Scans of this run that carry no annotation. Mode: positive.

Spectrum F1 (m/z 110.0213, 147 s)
[86.9631,5],[87.0046,60],[96.0098,100],[97.0082,6],[98.0137,4]

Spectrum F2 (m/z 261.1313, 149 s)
[90.9764,4],[95.0477,3],[107.0456,4],[121.1014,3],[164.9839,2],[166.9791,3],[184.0770,2],[190.9693,4],[199.1713,3],[200.1264,4],[201.2105,3],[205.0397,4],[207.1323,2],[215.9053,3],[220.9249,4],[223.0463,4],[242.0152,4],[251.1206,3],[254.8268,2],[261.1312,100]

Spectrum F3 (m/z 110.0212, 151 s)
[77.9977,6],[81.0683,7],[87.0044,55],[88.0232,6],[90.9473,15],[95.0132,6],[96.0094,100],[97.0083,10],[104.9693,5],[105.0158,6],[105.0570,4],[110.0200,7]

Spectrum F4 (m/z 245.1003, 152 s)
[86.0976,6],[96.0891,10],[103.0747,9],[107.0822,7],[111.0808,5],[159.0015,5],[167.0292,8],[169.0233,7],[196.8869,5],[198.9323,10],[204.1889,7],[221.0661,7],[221.9583,3],[229.0121,7],[245.1005,100]

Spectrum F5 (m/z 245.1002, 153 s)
[97.9891,10],[114.9195,6],[114.9699,11],[133.0182,5],[139.9374,4],[145.0101,5],[151.0074,6],[161.0405,4],[167.0241,7],[169.0175,6],[173.9249,6],[174.9850,6],[180.1823,8],[181.1735,4],[191.1805,4],[204.9245,5],[209.9616,9],[210.1213,5],[210.1501,7],[211.9391,11],[226.1749,4],[227.0803,10],[227.1677,10],[243.2009,4],[245.1010,100]

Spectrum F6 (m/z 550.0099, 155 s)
[90.9485,19],[115.9631,29],[117.9629,22],[131.0023,23],[131.9752,24],[133.9695,100],[151.9819,25],[182.9681,17],[193.0492,17],[201.9953,17],[208.9324,14],[231.9058,14],[245.9394,19],[246.9163,21],[247.9320,51],[254.9656,14],[262.9088,17],[466.7795,18],[471.0005,17],[471.9860,15],[480.9777,20],[482.7465,21],[496.7867,18],[508.0017,24],[526.5062,18],[526.9962,32],[536.9950,17],[548.0292,20]

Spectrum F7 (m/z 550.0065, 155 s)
[81.0679,15],[113.9661,16],[115.9586,34],[133.9731,100],[151.9801,39],[152.9877,20],[246.9245,20],[247.9319,20],[249.8913,15],[259.9347,18],[296.2339,15],[299.9322,16],[312.0623,16],[324.9993,22],[351.2017,23],[402.3283,17],[433.9460,21],[440.4736,22],[457.9876,16],[496.4792,16],[497.4740,32],[523.9514,17],[526.5033,44],[526.9855,44],[527.4872,21],[528.5085,18],[535.5100,23],[545.9574,16]

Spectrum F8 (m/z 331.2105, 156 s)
[95.0815,4],[125.9874,4],[131.0040,5],[131.9693,4],[185.0892,3],[187.1138,2],[205.0369,3],[227.1952,5],[230.9003,4],[235.2048,2],[247.2490,4],[248.2339,4],[251.2297,2],[262.0366,5],[288.9690,4],[324.9086,4],[329.1353,2],[329.1588,3],[329.2007,10],[331.2119,100]

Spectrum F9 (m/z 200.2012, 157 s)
[81.0715,9],[102.0944,7],[106.9940,5],[111.1149,9],[114.9715,13],[115.1519,9],[115.9750,4],[117.9341,6],[128.9477,13],[129.9518,14],[135.9459,6],[137.9504,5],[146.9618,49],[149.9838,7],[153.9594,10],[158.9629,27],[159.9662,8],[176.9730,100],[181.0316,7],[181.1585,4],[194.0266,5],[194.9924,9],[200.2052,52]

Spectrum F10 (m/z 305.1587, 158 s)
[103.0282,10],[113.0599,20],[133.1029,11],[135.0151,8],[155.0250,10],[164.9819,10],[169.9525,8],[177.1692,8],[195.8761,8],[199.1625,13],[207.0518,14],[220.8763,7],[225.9422,8],[228.1951,7],[230.0783,8],[235.9725,15],[248.8984,10],[249.0415,7],[263.0063,7],[263.0565,18],[281.0059,8],[281.0244,8],[281.0521,8],[288.1024,8],[303.1406,51],[303.1829,9],[303.2274,12],[305.1612,100]

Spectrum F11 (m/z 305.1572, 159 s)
[87.0447,11],[89.0609,13],[105.0340,9],[123.1132,13],[149.0120,11],[161.1251,7],[166.9538,14],[167.0721,13],[168.9929,5],[175.1425,10],[184.0758,9],[198.0972,14],[202.1270,10],[208.0550,12],[209.8732,10],[213.0433,5],[226.0695,9],[228.2011,5],[229.0409,10],[231.0369,8],[246.0412,7],[263.9018,13],[264.0526,8],[281.9381,11],[303.1390,25],[303.2349,8],[305.1576,100]

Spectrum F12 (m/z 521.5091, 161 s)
[95.0109,28],[150.9723,13],[165.9950,12],[186.9882,15],[207.0542,11],[215.9728,11],[228.1418,17],[245.1020,11],[247.9277,11],[257.9655,10],[269.0778,12],[304.0609,11],[331.2220,11],[364.1015,13],[394.8632,12],[395.4781,20],[407.0632,10],[442.4846,19],[442.9819,24],[451.4925,78],[498.3539,11],[498.4904,34],[499.2407,11],[507.5002,100],[507.9924,28],[517.0118,15],[519.0044,11],[519.2687,12]

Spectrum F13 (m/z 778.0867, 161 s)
[120.9890,6],[149.0128,7],[153.0055,6],[178.9861,6],[210.9164,6],[229.9102,8],[243.9417,15],[245.9394,6],[285.0262,9],[287.0312,7],[334.0482,8],[357.9417,6],[441.0019,6],[449.9590,13],[469.9531,6],[513.9724,9],[548.8314,6],[561.9684,6],[581.9874,11],[588.4348,6],[618.8917,6],[693.9897,100],[694.9954,17],[733.8068,6],[736.0304,33],[736.0884,9],[736.7476,6],[737.0400,8]

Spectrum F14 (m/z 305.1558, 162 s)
[80.9486,10],[105.0714,8],[128.9502,10],[145.0145,15],[145.1051,14],[176.9967,7],[181.9969,11],[184.9585,15],[186.0738,14],[199.1695,11],[202.9672,10],[212.9404,7],[224.0049,11],[248.9005,13],[255.8841,10],[260.0493,7],[260.1558,13],[264.0370,10],[269.2200,10],[269.8994,15],[277.7767,6],[278.9465,9],[281.9157,10],[282.8310,9],[303.1419,52],[303.2277,10],[305.1564,100]

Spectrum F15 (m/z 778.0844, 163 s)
[210.9206,6],[225.9337,9],[229.9594,5],[243.9447,13],[251.2961,5],[277.9562,6],[297.9342,8],[300.9359,5],[317.9381,10],[324.9914,6],[349.9391,5],[384.9666,5],[429.9294,9],[430.9581,5],[449.9480,13],[520.3954,6],[520.9414,5],[561.9601,6],[579.9739,9],[596.2184,5],[597.6648,5],[625.2919,5],[693.8710,6],[693.9854,100],[694.9839,26],[736.0345,41],[737.0417,10],[778.0940,12]

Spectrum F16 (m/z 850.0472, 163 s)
[243.9413,4],[245.9364,13],[246.9222,7],[299.9280,6],[339.9419,5],[359.9474,5],[451.9507,5],[563.9689,6],[675.9753,7],[808.0018,100],[809.0024,20],[810.0017,6],[850.0458,11]

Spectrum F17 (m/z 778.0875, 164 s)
[86.0941,5],[132.0287,5],[153.0003,7],[182.9730,5],[184.9919,4],[186.9117,6],[191.1136,5],[207.0488,5],[209.9511,5],[217.1253,6],[241.9433,9],[243.9427,10],[245.9431,9],[256.9717,5],[317.9390,7],[355.0046,5],[372.9839,5],[419.2153,6],[442.9732,5],[449.9650,12],[455.7084,7],[561.9728,13],[692.3467,6],[693.9903,100],[694.9863,28],[736.0391,56],[737.0422,5],[775.5393,5]

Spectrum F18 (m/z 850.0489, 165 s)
[245.9380,14],[246.9214,8],[319.9374,4],[543.9601,4],[563.9614,5],[675.9847,14],[808.0000,100],[809.0074,17],[809.9968,5],[850.0469,10]

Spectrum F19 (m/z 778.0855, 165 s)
[148.9028,5],[173.0869,6],[182.9718,6],[187.1137,5],[225.9311,6],[233.1824,7],[243.9438,12],[277.9286,7],[297.9473,6],[315.9454,8],[337.9456,5],[396.1320,6],[449.9619,4],[451.3906,6],[458.1703,4],[542.0675,4],[561.9463,7],[693.9936,100],[694.2126,4],[695.0208,5],[736.0366,56],[737.0427,6],[771.4918,5]

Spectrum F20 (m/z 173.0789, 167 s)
[87.0409,7],[90.8989,6],[130.9655,5],[132.0096,8],[133.9256,10],[133.9696,7],[148.9774,7],[149.0241,9],[149.9428,5],[150.0135,22],[163.0270,6],[167.9532,17],[173.0766,100]

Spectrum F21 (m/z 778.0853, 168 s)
[145.1032,6],[182.9704,11],[241.9380,7],[243.9406,17],[244.9273,21],[246.9204,6],[256.9665,6],[258.0104,6],[313.1591,6],[409.9507,7],[410.8583,7],[432.7888,7],[449.9534,14],[468.8082,6],[469.9617,8],[470.9709,8],[541.9688,11],[545.3307,6],[561.9721,22],[587.3724,9],[612.7323,6],[648.9433,6],[649.9416,7],[693.9925,100],[694.3536,8],[694.9844,8],[736.0359,59],[778.0751,7]

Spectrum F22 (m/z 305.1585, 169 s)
[82.9416,7],[113.0604,26],[113.0929,9],[123.0797,7],[123.1157,10],[163.1104,11],[181.0109,9],[207.0540,9],[214.9485,9],[235.9724,5],[244.1712,6],[246.8968,12],[247.0968,8],[251.9971,7],[268.1765,8],[269.1972,5],[276.9709,4],[284.0421,6],[293.1794,9],[303.0329,8],[303.1184,16],[305.1554,100]

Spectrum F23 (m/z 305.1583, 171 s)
[85.0618,8],[89.0593,8],[169.9338,8],[184.9561,10],[201.9298,8],[209.0535,11],[218.8578,7],[227.2078,8],[237.0787,8],[245.0412,14],[262.0875,10],[262.9672,6],[263.2042,6],[264.0680,10],[281.0566,12],[303.1331,15],[303.1690,13],[305.1589,100]

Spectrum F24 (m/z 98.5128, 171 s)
[77.9994,9],[86.0102,11],[87.0053,100],[87.0949,4],[96.0096,44],[97.0083,17]

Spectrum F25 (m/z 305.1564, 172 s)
[107.0670,9],[112.0843,7],[113.0585,11],[164.1088,4],[175.9925,9],[179.0579,4],[199.1648,12],[200.1696,6],[205.0280,7],[210.0804,5],[213.2197,5],[243.1809,10],[244.1696,6],[249.9645,4],[250.9824,5],[253.7979,3],[263.9012,6],[281.0181,7],[283.0305,4],[288.0895,7],[303.1367,23],[305.1554,100]

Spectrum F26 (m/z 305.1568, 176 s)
[89.0577,16],[93.0721,11],[136.0971,14],[151.9398,5],[152.9564,9],[178.0235,4],[186.9576,6],[191.0394,6],[194.9416,9],[197.9608,6],[199.1798,11],[201.1317,11],[227.1988,9],[263.9015,8],[264.0280,4],[281.9108,6],[303.1412,30],[303.1886,7],[305.1577,100]

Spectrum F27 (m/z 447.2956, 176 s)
[153.0365,7],[173.0147,8],[195.0171,5],[208.9692,10],[220.9065,12],[223.0653,7],[299.1762,15],[308.2345,15],[310.1438,11],[316.8534,14],[327.2182,10],[328.3624,10],[335.1960,8],[357.2304,8],[358.1281,16],[360.0251,9],[372.1514,8],[403.0268,6],[416.2723,7],[423.1137,7],[444.8393,6],[445.2729,32],[445.3128,9],[447.2941,100]

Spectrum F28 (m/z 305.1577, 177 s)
[91.0531,7],[123.1146,7],[147.1178,11],[149.9342,5],[181.8336,3],[186.0469,5],[189.1019,8],[234.1402,8],[245.0548,12],[247.0854,5],[247.7648,2],[285.2195,8],[288.9722,8],[299.0766,5],[302.2792,5],[303.1342,20],[305.1585,100]

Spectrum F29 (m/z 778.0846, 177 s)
[175.1080,7],[183.9548,9],[226.9106,6],[229.1145,7],[230.9316,7],[243.9424,8],[245.9351,7],[246.9210,10],[266.0033,6],[267.0209,7],[297.9333,15],[305.1863,6],[315.9339,8],[317.9417,8],[357.9520,6],[389.9592,6],[401.9589,7],[409.9551,8],[497.9730,6],[545.9597,7],[579.9897,8],[639.3502,8],[652.2274,6],[693.9918,100],[694.9907,15],[695.9949,7],[736.0444,41],[737.0368,9]

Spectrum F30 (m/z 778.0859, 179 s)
[182.9638,4],[187.0267,4],[225.9248,4],[228.9076,4],[228.9346,4],[241.9504,7],[243.9401,6],[246.9204,5],[275.9661,5],[288.9345,4],[295.9336,6],[337.9612,5],[355.9533,6],[506.9588,5],[529.0019,5],[541.9725,5],[561.9618,6],[562.9686,4],[628.8766,6],[693.9904,100],[694.9866,6],[695.0200,8],[736.0451,30],[737.0492,4],[778.0768,13]

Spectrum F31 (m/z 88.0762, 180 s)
[87.0046,9],[88.0766,100],[88.1132,10]

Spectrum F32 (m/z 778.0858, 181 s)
[131.0836,4],[161.9846,4],[185.9474,5],[232.9732,7],[243.9391,14],[246.9290,4],[297.9296,5],[355.9503,6],[357.9243,5],[387.9950,6],[429.9543,6],[449.9572,10],[467.9769,5],[561.9613,5],[693.9907,100],[694.9987,9],[736.0380,35],[778.0896,12]

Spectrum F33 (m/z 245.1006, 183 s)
[83.0838,10],[99.0831,8],[111.0817,5],[114.0662,7],[115.0379,7],[135.1208,5],[160.9956,9],[166.0511,5],[167.0236,9],[175.0913,10],[183.1780,8],[191.0156,5],[226.1827,37],[245.0999,100]

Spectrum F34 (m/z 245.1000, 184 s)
[100.0780,6],[127.1130,8],[148.9788,8],[149.1124,3],[150.9693,6],[156.9046,2],[190.9627,5],[193.1213,6],[199.1708,6],[222.1289,4],[222.9821,5],[226.1801,9],[230.9438,8],[245.0986,100]

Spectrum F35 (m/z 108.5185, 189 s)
[85.0055,14],[85.0894,7],[86.0055,10],[87.0041,91],[90.9477,10],[94.0141,6],[95.0098,6],[96.0095,100],[97.0126,6],[98.0175,7],[105.0145,7]

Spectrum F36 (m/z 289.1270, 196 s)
[102.0876,8],[113.0610,5],[123.0771,6],[129.0533,9],[139.0108,9],[161.0991,7],[176.9580,11],[227.1966,21],[228.1978,9],[231.0128,9],[233.0183,7],[238.8577,16],[244.0602,8],[247.0866,11],[254.9430,6],[287.1536,21],[289.1239,100]

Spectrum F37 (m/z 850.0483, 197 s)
[245.9364,6],[246.9219,6],[299.9301,4],[675.9794,5],[807.9994,100],[808.9969,12],[850.0484,19]

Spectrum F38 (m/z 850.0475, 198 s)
[245.9395,5],[675.9827,7],[808.0006,100],[808.9999,18],[850.0468,17]

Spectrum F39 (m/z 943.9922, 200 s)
[139.0412,11],[178.9447,9],[223.1316,9],[245.1191,9],[248.0373,9],[291.0479,9],[323.1090,8],[349.0935,7],[377.0265,8],[380.9290,12],[410.0702,7],[417.0273,10],[424.8654,8],[465.3265,13],[478.6591,10],[507.1884,10],[589.1887,7],[620.8555,8],[644.5818,7],[686.4930,7],[695.8846,13],[821.2852,7],[828.3248,9],[846.9262,9],[848.1031,7],[878.7801,11],[912.6559,8],[943.9857,100]

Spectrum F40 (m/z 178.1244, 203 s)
[91.0523,19],[94.0458,7],[94.9007,10],[119.0517,39],[119.1134,5],[120.0518,14],[131.0017,11],[142.9818,23],[151.0301,14],[153.9392,13],[154.9697,11],[155.9774,12],[178.1233,100]

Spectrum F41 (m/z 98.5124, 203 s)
[87.0014,9],[90.9483,10],[95.0101,18],[96.0090,100],[97.0055,8]

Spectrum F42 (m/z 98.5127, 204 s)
[87.0044,100],[88.0044,13],[88.9515,13],[90.9470,31],[96.0101,70],[97.0100,13]

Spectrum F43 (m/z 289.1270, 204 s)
[119.0857,10],[131.0047,10],[151.1151,10],[227.1961,20],[227.9353,5],[228.2338,13],[229.1512,14],[247.0876,12],[261.0606,9],[271.8430,12],[282.7437,5],[287.1111,32],[289.1285,100]

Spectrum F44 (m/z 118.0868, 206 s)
[91.0504,12],[100.1161,10],[106.0129,9],[118.0883,100]

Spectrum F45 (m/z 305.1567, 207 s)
[89.0604,6],[121.0266,8],[129.0478,6],[135.9799,7],[164.9274,6],[200.1749,6],[207.0902,6],[226.8943,6],[230.0334,6],[252.1212,4],[275.1110,6],[280.9800,7],[285.2264,7],[303.1407,19],[305.1591,100]

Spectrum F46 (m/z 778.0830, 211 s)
[81.0337,5],[128.9588,7],[180.9700,8],[182.9685,7],[188.9588,8],[210.9178,10],[223.0386,5],[236.9577,8],[243.9447,11],[244.9237,5],[246.9222,7],[283.2587,6],[297.9363,6],[315.9420,5],[337.9478,10],[386.2259,5],[409.9530,5],[429.9484,5],[449.9614,10],[513.7985,5],[541.9615,7],[561.9594,11],[597.1083,6],[693.9908,100],[694.9836,22],[695.9922,6],[736.0373,42],[737.0597,6]

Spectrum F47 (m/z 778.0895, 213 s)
[155.0007,4],[212.9202,4],[233.9769,6],[235.9782,7],[242.9331,4],[243.9436,7],[245.9393,7],[246.9354,6],[264.9288,5],[297.9329,6],[298.9184,5],[315.9320,5],[316.9249,4],[317.9392,5],[344.3388,4],[389.9479,4],[429.9474,8],[437.0270,4],[449.9604,7],[469.9612,5],[561.9700,6],[581.9800,5],[608.5859,4],[693.9934,100],[695.0031,12],[736.0407,31],[778.0837,8]

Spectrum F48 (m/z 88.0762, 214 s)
[88.0761,100]

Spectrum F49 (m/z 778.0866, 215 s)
[183.9493,7],[199.1265,4],[228.9153,5],[233.9816,7],[243.9422,16],[244.9294,4],[245.9363,7],[297.9371,9],[429.9502,5],[449.9603,6],[521.9666,5],[561.9681,5],[693.9916,100],[694.9970,13],[736.0287,19],[778.0814,7]

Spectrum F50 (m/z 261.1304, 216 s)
[136.0117,4],[144.9957,2],[155.9742,4],[171.1393,3],[200.1987,2],[223.0542,2],[236.8738,4],[261.1295,100]

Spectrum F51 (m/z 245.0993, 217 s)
[97.1011,6],[98.9857,8],[124.0855,20],[191.8790,9],[192.9919,7],[209.1073,12],[245.0992,100]

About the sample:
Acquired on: maXis
Run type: blank
Method: RP C18 LC-MS/MS positive, maXis qTOF
Title: AMG 500 antibiotics 09222016
MassIVE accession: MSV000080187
